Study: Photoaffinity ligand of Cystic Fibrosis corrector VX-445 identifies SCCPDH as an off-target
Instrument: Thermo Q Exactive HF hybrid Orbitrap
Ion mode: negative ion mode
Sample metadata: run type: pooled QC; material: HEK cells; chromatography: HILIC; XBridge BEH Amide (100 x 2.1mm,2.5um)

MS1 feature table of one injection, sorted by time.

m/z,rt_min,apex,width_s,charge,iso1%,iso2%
136.862,0.36,1.3e5,54,-,-,-
106.041,0.37,1.3e5,2,-,-,-
106.041,0.41,1.2e5,1,-,-,-
106.041,0.42,1.3e5,1,-,-,-
106.041,0.48,1.2e5,1,-,-,-
141.867,0.49,3.2e4,60,-,-,-
106.041,0.54,9.4e4,1,-,-,-
189.858,0.56,5.0e4,64,-,-,-
187.861,0.65,7.5e4,65,-,-,-
106.041,0.67,1.4e5,1,-,-,-
106.041,0.72,1.2e5,2,-,-,-
106.041,0.79,9.8e4,1,-,-,-
134.865,0.82,8.9e4,11,-,-,-
117.928,0.88,2.5e4,66,-,-,-
106.041,0.92,1.7e5,2,-,-,-
106.041,0.97,2.3e5,1,-,-,-
106.041,1.05,1.1e5,1,-,-,-
164.836,1.08,4.7e4,52,-,-,-
106.041,1.09,1.3e5,1,-,-,-
160.841,1.10,1.5e5,53,-,-,-
162.839,1.12,1.5e5,53,-,-,-
106.041,1.13,1.5e5,2,-,-,-
115.920,1.15,2.8e4,58,-,-,-
365.024,1.18,2.9e4,22,-,-,-
603.115,1.18,2.7e4,3,-,-,-
485.069,1.19,1.1e5,3,1,17,9
106.041,1.19,9.1e4,1,-,-,-
489.278,1.19,7.0e4,5,-,-,-
447.092,1.19,2.8e4,4,-,-,-
589.063,1.19,4.0e4,4,1,30,-
557.109,1.19,2.7e4,4,-,-,-
825.110,1.20,3.4e4,4,1,46,-
165.040,1.20,1.0e5,4,-,-,-
473.283,1.20,7.9e4,3,1,34,-
403.066,1.20,7.4e4,4,1,12,-
421.227,1.20,6.4e4,4,-,-,-
330.046,1.20,3.8e4,5,-,-,-
490.281,1.20,2.7e4,5,-,-,-
170.028,1.21,8.7e4,4,-,-,-
596.228,1.21,7.8e4,4,1,29,-
248.973,1.21,2.5e4,5,-,-,-
195.999,1.21,2.3e5,3,-,-,-
553.251,1.21,5.7e4,6,-,-,-
376.052,1.21,5.2e4,4,1,35,-
195.003,1.21,3.0e4,2,-,-,-
239.060,1.22,1.1e5,5,-,-,-
313.079,1.22,7.2e4,4,-,-,-
297.244,1.22,5.1e4,4,-,-,-
250.145,1.22,2.7e4,4,-,-,-
212.998,1.22,2.4e4,14,-,-,-
149.009,1.22,2.4e4,3,-,-,-
98.949,1.22,5.2e4,4,-,-,-
321.211,1.22,3.5e4,3,-,-,-
208.098,1.22,2.5e4,3,-,-,-
134.865,1.23,7.4e4,16,-,-,-
239.129,1.23,5.3e4,5,-,-,-
307.195,1.23,3.1e4,3,-,-,-
327.254,1.23,2.4e4,4,-,-,-
293.180,1.23,2.2e5,4,1,17,-
279.164,1.23,6.3e4,4,-,-,-
223.028,1.23,5.5e4,6,-,-,-
171.831,1.23,2.9e4,3,-,-,-
269.212,1.23,2.8e4,4,-,-,-
283.192,1.23,2.8e4,4,-,-,-
283.264,1.23,2.7e4,4,-,-,-
311.223,1.23,2.4e4,4,-,-,-
309.175,1.23,1.0e5,4,1,20,-
479.214,1.23,7.5e4,6,1,22,-
337.206,1.23,3.7e4,3,-,-,-
299.259,1.23,3.2e4,4,-,-,-
373.045,1.24,4.0e4,6,-,-,-
255.197,1.24,3.9e4,4,-,-,-
293.050,1.24,3.7e4,3,-,-,-
447.064,1.24,2.6e4,4,-,-,-
418.214,1.24,2.6e4,5,-,-,-
247.044,1.24,4.8e4,3,-,-,-
207.139,1.24,4.3e4,4,-,-,-
249.150,1.24,4.2e4,5,-,-,-
297.047,1.24,3.7e4,4,-,-,-
353.201,1.25,6.1e4,4,-,-,-
155.144,1.25,3.7e4,5,-,-,-
447.188,1.25,3.1e4,11,-,-,-
269.006,1.25,2.5e4,22,-,-,-
577.287,1.25,2.3e4,4,-,-,-
257.819,1.25,1.2e5,7,-,-,-
417.211,1.25,9.2e4,4,-,-,-
259.816,1.25,5.0e4,6,-,-,-
423.188,1.25,4.6e4,7,-,-,-
451.183,1.25,4.2e4,6,-,-,-
565.287,1.25,3.1e4,5,-,-,-
313.239,1.25,3.0e4,4,-,-,-
171.831,1.25,2.9e4,2,-,-,-
230.987,1.25,2.8e4,7,-,-,-
96.960,1.25,2.7e4,3,-,-,-
503.250,1.25,2.4e4,6,-,-,-
488.023,1.25,2.3e4,3,-,-,-
391.161,1.26,8.7e4,6,-,-,-
283.080,1.26,4.9e4,5,-,-,-
465.198,1.26,4.4e4,5,-,-,-
209.154,1.26,3.3e4,4,-,-,-
